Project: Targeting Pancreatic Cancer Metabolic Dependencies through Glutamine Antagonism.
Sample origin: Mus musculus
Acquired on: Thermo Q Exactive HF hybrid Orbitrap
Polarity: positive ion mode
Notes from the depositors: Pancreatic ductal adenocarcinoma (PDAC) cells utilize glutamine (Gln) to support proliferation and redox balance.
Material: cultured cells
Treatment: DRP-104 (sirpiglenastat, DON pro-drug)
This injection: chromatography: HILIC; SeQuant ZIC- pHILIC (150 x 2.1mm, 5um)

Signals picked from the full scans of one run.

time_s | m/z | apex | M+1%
883 | 103.8763 | 4.9e4 | -
883 | 104.3392 | 4.4e4 | -
883 | 78.0227 | 3.5e4 | -
883 | 291.0816 | 3.2e4 | -
884 | 78.0116 | 8.8e4 | -
884 | 313.0629 | 6.9e4 | -
884 | 244.1905 | 3.7e4 | -
885 | 121.8986 | 8.1e4 | -
885 | 103.8560 | 7.0e4 | -
885 | 487.5079 | 6.5e4 | -
885 | 104.1191 | 5.9e4 | -
886 | 121.8767 | 1.2e5 | -
886 | 212.1494 | 1.0e5 | -
886 | 77.9901 | 8.6e4 | -
886 | 78.0138 | 8.6e4 | -
886 | 103.8570 | 4.7e4 | -
886 | 748.6174 | 3.3e4 | -
888 | 88.0763 | 1.4e5 | -
888 | 121.8542 | 1.1e5 | -
888 | 519.1777 | 5.2e4 | -
888 | 104.3589 | 4.6e4 | -
888 | 104.3392 | 4.3e4 | -
888 | 78.0063 | 3.8e4 | -
888 | 211.9821 | 3.3e4 | -
889 | 212.0386 | 1.3e5 | -
889 | 121.8758 | 1.3e5 | -
889 | 121.8978 | 1.1e5 | -
889 | 77.9893 | 1.0e5 | -
889 | 78.0121 | 9.5e4 | -
889 | 78.0005 | 7.2e4 | -
889 | 77.9781 | 4.7e4 | -
889 | 211.9836 | 4.2e4 | -
889 | 328.1829 | 3.6e4 | -
889 | 121.9200 | 3.4e4 | -
889 | 171.1378 | 3.3e4 | -
890 | 104.1458 | 1.2e5 | -
890 | 121.8533 | 1.0e5 | -
890 | 487.5133 | 5.6e4 | -
890 | 423.1814 | 5.6e4 | -
890 | 78.0234 | 4.7e4 | -
890 | 651.1131 | 4.4e4 | -
890 | 121.8320 | 4.2e4 | -
890 | 824.2446 | 4.1e4 | -
892 | 121.8995 | 1.0e5 | -
892 | 121.8786 | 6.2e4 | -
892 | 130.0499 | 5.0e4 | -
892 | 484.1150 | 4.9e4 | -
893 | 250.0505 | 2.4e5 | -
893 | 104.0692 | 1.3e5 | -
893 | 308.0802 | 1.1e5 | 26
893 | 78.0126 | 1.0e5 | -
893 | 121.8554 | 7.8e4 | -
893 | 327.6810 | 7.7e4 | -
893 | 78.0014 | 6.8e4 | -
893 | 657.1213 | 6.8e4 | -
893 | 78.0238 | 3.6e4 | -
893 | 110.0715 | 3.5e4 | -
893 | 77.9777 | 3.2e4 | -
893 | 744.5884 | 3.2e4 | -
894 | 259.0919 | 1.4e5 | -
894 | 212.1510 | 1.4e5 | -
894 | 104.1461 | 1.0e5 | -
894 | 488.1897 | 5.5e4 | -
894 | 212.2068 | 3.7e4 | -
894 | 118.0793 | 3.7e4 | -
894 | 637.1359 | 3.7e4 | -
896 | 104.3392 | 3.6e4 | -
897 | 78.0134 | 6.8e4 | -
897 | 84.0450 | 4.6e4 | -
897 | 121.8803 | 3.2e4 | -
898 | 104.0891 | 1.6e5 | -
898 | 104.1202 | 5.1e4 | -
900 | 104.0885 | 2.3e5 | -
900 | 78.0128 | 6.0e4 | -
900 | 106.0866 | 4.3e4 | -
900 | 279.5693 | 3.2e4 | -
901 | 212.0400 | 1.2e5 | -
902 | 206.1519 | 8.9e4 | -
902 | 578.1180 | 7.0e4 | -
902 | 164.9300 | 7.0e4 | -
902 | 279.0735 | 6.5e4 | -
902 | 77.9900 | 5.4e4 | -
902 | 128.9536 | 3.8e4 | -
902 | 103.9565 | 3.6e4 | -
904 | 131.1180 | 3.8e4 | -
904 | 110.0716 | 3.4e4 | -
904 | 102.1281 | 3.2e4 | -
905 | 330.0720 | 3.9e4 | -
908 | 271.0530 | 1.2e5 | -
908 | 260.1962 | 3.7e4 | -
909 | 220.9253 | 1.0e5 | -
909 | 285.0687 | 5.8e4 | -
909 | 121.8556 | 4.7e4 | -
909 | 236.0729 | 3.5e4 | -
910 | 265.1111 | 7.6e4 | -
911 | 205.1545 | 8.2e4 | -
911 | 121.8987 | 4.5e4 | -
913 | 122.0714 | 3.4e4 | -
915 | 78.0136 | 4.2e4 | -
915 | 77.9914 | 3.7e4 | -
